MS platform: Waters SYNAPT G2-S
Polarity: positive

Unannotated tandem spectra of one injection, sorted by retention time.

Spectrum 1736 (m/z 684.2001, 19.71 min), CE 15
147.0663; 182 / 207.0334; 267 / 221.0845; 445 / 266.9991; 266 / 281.0518; 274 / 324.9861; 162 / 341.0167; 999 / 342.0177; 343 / 343.0164; 227 / 355.0688; 349 / 400.9823; 127 / 429.0879; 561 / 430.0873; 241 / 684.1985; 133

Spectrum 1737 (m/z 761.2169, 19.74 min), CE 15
147.0661; 477 / 207.0345; 318 / 221.0842; 259 / 222.0851; 237 / 266.9985; 273 / 281.0503; 999 / 282.0514; 794 / 283.0473; 765 / 328.9610; 202 / 341.0184; 594 / 342.0185; 446 / 343.0136; 587 / 417.0302; 283 / 505.1061; 219

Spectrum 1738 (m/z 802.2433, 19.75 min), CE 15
165.1254; 999 / 178.8731; 590 / 264.2264; 655 / 300.0644; 573 / 313.2782; 688 / 387.0145; 622 / 499.1399; 573 / 598.4800; 459 / 606.2951; 557 / 632.5382; 524 / 728.6755; 475 / 729.4958; 459 / 732.6293; 508 / 774.5908; 852

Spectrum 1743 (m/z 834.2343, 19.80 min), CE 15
207.0339; 197 / 221.0861; 652 / 222.0852; 204 / 223.0817; 185 / 266.9989; 367 / 281.0510; 758 / 282.0524; 375 / 283.0458; 300 / 326.9641; 215 / 341.0207; 230 / 355.0692; 999 / 356.0693; 596 / 357.0668; 612 / 834.2328; 366

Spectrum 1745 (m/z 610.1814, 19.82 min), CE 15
147.0668; 132 / 221.0848; 253 / 266.9991; 571 / 267.9973; 164 / 268.9924; 76 / 281.0501; 388 / 282.0513; 137 / 283.0469; 91 / 326.9648; 145 / 355.0679; 999 / 356.0721; 231 / 357.0656; 227 / 400.9810; 265 / 401.9839; 120

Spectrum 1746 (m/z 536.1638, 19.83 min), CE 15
147.0637; 122 / 147.0677; 98 / 207.0311; 106 / 265.0210; 111 / 281.0523; 999 / 282.0511; 465 / 283.0475; 170 / 284.0454; 95 / 299.0611; 108 / 326.9653; 305 / 327.9651; 118 / 341.0172; 129 / 415.0376; 170 / 506.1070; 52

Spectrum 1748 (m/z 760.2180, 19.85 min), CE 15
147.0657; 326 / 207.0327; 266 / 221.0844; 359 / 281.0511; 999 / 282.0510; 629 / 283.0488; 516 / 341.0179; 491 / 342.0171; 333 / 343.0150; 356 / 355.0681; 198 / 356.0681; 145 / 415.0388; 148 / 504.1028; 186 / 760.2192; 220

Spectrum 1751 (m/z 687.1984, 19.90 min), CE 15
147.0653; 264 / 221.0852; 450 / 266.9959; 288 / 281.0504; 315 / 283.0478; 370 / 341.0164; 832 / 342.0124; 328 / 342.0201; 651 / 343.0144; 999 / 344.0159; 325 / 357.0668; 482 / 431.0844; 732 / 432.0849; 367 / 687.2023; 280

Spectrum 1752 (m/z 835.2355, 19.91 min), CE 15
147.0669; 260 / 207.0340; 452 / 221.0848; 698 / 266.9989; 440 / 268.9974; 225 / 281.0500; 913 / 282.0522; 459 / 283.0490; 778 / 342.0162; 273 / 343.0145; 237 / 355.0691; 999 / 356.0687; 791 / 357.0677; 949 / 835.2387; 505

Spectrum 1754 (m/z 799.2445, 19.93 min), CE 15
283.8317; 547 / 312.1783; 513 / 339.8094; 565 / 387.1831; 513 / 431.9515; 556 / 456.8754; 513 / 488.7357; 513 / 491.4907; 799 / 525.5524; 608 / 663.5634; 999 / 719.9520; 591 / 745.4705; 599 / 756.4272; 513 / 777.2134; 712

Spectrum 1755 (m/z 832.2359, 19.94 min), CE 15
106.0039; 156 / 147.0660; 196 / 207.0321; 126 / 221.0848; 467 / 266.9980; 235 / 281.0511; 644 / 282.0509; 159 / 326.9650; 122 / 341.0164; 172 / 355.0688; 999 / 356.0702; 290 / 357.0638; 146 / 400.9842; 104 / 832.2293; 136

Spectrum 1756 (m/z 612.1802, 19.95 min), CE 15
147.0647; 459 / 149.0663; 214 / 221.0849; 620 / 223.0795; 263 / 266.9974; 896 / 267.9958; 249 / 268.9951; 470 / 281.0499; 408 / 282.0495; 420 / 283.0507; 319 / 355.0677; 817 / 356.0702; 999 / 357.0683; 955 / 402.9824; 477

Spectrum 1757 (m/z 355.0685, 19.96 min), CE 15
154.0788; 695 / 250.9630; 342 / 252.9705; 268 / 254.9641; 154 / 267.0007; 999 / 267.9930; 167 / 268.0010; 194 / 281.1442; 522 / 310.9640; 173 / 322.3056; 164 / 324.9877; 976 / 328.2147; 223 / 341.0149; 422 / 342.0127; 182

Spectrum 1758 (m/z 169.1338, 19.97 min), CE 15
109.0785; 517 / 153.1018; 482 / 169.1340; 999

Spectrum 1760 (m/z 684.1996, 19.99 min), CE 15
147.0661; 239 / 207.0325; 337 / 221.0845; 420 / 266.9982; 318 / 281.0519; 221 / 324.9852; 184 / 341.0173; 999 / 342.0176; 356 / 343.0162; 221 / 355.0689; 376 / 400.9818; 187 / 429.0875; 480 / 430.0889; 210 / 431.0871; 146

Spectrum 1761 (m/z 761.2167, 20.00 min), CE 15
147.0677; 353 / 207.0337; 307 / 221.0839; 542 / 281.0498; 999 / 282.0511; 697 / 283.0485; 922 / 284.0492; 354 / 341.0200; 452 / 342.0172; 395 / 343.0102; 366 / 343.0203; 346 / 344.0157; 381 / 357.0657; 222 / 761.2068; 274

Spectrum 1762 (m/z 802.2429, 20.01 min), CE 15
184.0753; 431 / 204.2473; 579 / 383.2886; 465 / 493.5920; 693 / 548.3332; 375 / 566.2768; 454 / 602.5211; 375 / 624.0424; 340 / 649.8420; 999 / 657.8079; 352 / 665.4147; 772 / 730.7316; 454 / 758.4937; 409 / 794.3954; 431

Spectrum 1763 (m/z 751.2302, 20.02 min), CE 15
154.1204; 635 / 220.9026; 500 / 244.7895; 527 / 255.2327; 513 / 367.1139; 999 / 433.6585; 405 / 485.1397; 877 / 514.4138; 486 / 591.3496; 594 / 602.4375; 675 / 650.9968; 459 / 671.5209; 554 / 675.5722; 473 / 699.1663; 473

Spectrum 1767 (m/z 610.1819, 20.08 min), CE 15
147.0660; 142 / 221.0839; 599 / 266.9984; 777 / 267.9994; 156 / 268.9972; 121 / 281.0509; 540 / 282.0547; 117 / 283.0501; 132 / 326.9636; 171 / 355.0688; 999 / 356.0684; 412 / 357.0633; 146 / 357.0724; 115 / 400.9832; 281

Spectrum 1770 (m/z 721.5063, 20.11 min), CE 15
105.0305; 810 / 110.0563; 943 / 153.0951; 350 / 163.0992; 459 / 189.1627; 486 / 239.1564; 486 / 307.2617; 526 / 349.7703; 999 / 432.3622; 405 / 436.2047; 338 / 512.7493; 472 / 582.4718; 364 / 663.4422; 783 / 721.5035; 419

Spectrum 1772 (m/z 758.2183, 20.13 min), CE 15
147.0662; 242 / 207.0325; 168 / 221.0849; 311 / 281.0509; 999 / 282.0509; 300 / 283.0490; 157 / 326.9645; 131 / 341.0176; 479 / 342.0175; 93 / 355.0693; 200 / 415.0353; 103 / 429.0887; 149 / 503.1033; 96 / 758.2264; 108

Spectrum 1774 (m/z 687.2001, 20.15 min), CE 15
147.0678; 214 / 149.0653; 180 / 207.0323; 319 / 221.0849; 344 / 222.0841; 204 / 281.0501; 348 / 341.0179; 389 / 342.0174; 478 / 343.0150; 999 / 357.0666; 294 / 429.0836; 234 / 430.0869; 220 / 431.0881; 584 / 432.0878; 298

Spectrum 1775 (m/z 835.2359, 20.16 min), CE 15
207.0341; 346 / 221.0828; 651 / 222.0862; 282 / 242.2742; 260 / 267.0009; 392 / 268.0001; 399 / 281.0497; 666 / 282.0501; 610 / 283.0495; 832 / 342.0172; 270 / 355.0701; 999 / 356.0685; 505 / 357.0583; 255 / 357.0690; 475

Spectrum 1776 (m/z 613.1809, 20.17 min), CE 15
149.0618; 296 / 221.0825; 330 / 223.0813; 492 / 266.9989; 496 / 268.0016; 394 / 281.0479; 301 / 283.0432; 320 / 283.0521; 301 / 355.0656; 363 / 356.0671; 379 / 356.0755; 301 / 357.0693; 999 / 402.9785; 304 / 402.9905; 330

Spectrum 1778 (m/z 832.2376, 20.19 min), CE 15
147.0661; 119 / 207.0324; 133 / 221.0843; 463 / 266.9949; 201 / 267.0015; 177 / 281.0494; 632 / 282.0517; 193 / 283.0469; 128 / 341.0168; 314 / 355.0684; 999 / 356.0701; 355 / 357.0675; 173 / 400.9809; 129 / 832.2357; 189

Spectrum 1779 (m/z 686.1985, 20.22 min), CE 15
207.0334; 444 / 221.0850; 644 / 266.9991; 228 / 341.0170; 999 / 342.0139; 340 / 342.0203; 631 / 343.0155; 849 / 356.0712; 342 / 357.0659; 366 / 429.0896; 452 / 430.0860; 281 / 431.0846; 888 / 432.0881; 299 / 686.1942; 258

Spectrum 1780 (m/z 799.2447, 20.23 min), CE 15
199.1167; 599 / 246.1737; 726 / 297.0814; 926 / 304.7390; 490 / 384.9904; 509 / 400.2602; 581 / 499.1671; 509 / 525.1765; 999 / 538.4850; 527 / 662.1920; 545 / 663.4299; 545 / 757.5474; 509 / 771.6285; 599 / 774.6541; 599

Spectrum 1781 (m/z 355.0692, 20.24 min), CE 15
241.1210; 196 / 250.9646; 639 / 256.1722; 336 / 267.0018; 999 / 267.9980; 794 / 268.9736; 237 / 284.9979; 295 / 297.1527; 213 / 317.8256; 262 / 324.9818; 442 / 325.9893; 450 / 339.1912; 377 / 340.1963; 442 / 342.0141; 229

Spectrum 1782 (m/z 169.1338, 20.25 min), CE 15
141.0681; 318 / 151.1206; 749 / 152.1199; 545 / 169.1350; 999

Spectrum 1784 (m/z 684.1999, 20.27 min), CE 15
147.0654; 199 / 207.0318; 311 / 221.0840; 355 / 266.9987; 294 / 281.0508; 280 / 324.9874; 155 / 341.0179; 999 / 342.0189; 333 / 343.0159; 242 / 355.0693; 433 / 400.9823; 146 / 429.0876; 511 / 430.0890; 260 / 684.2007; 117
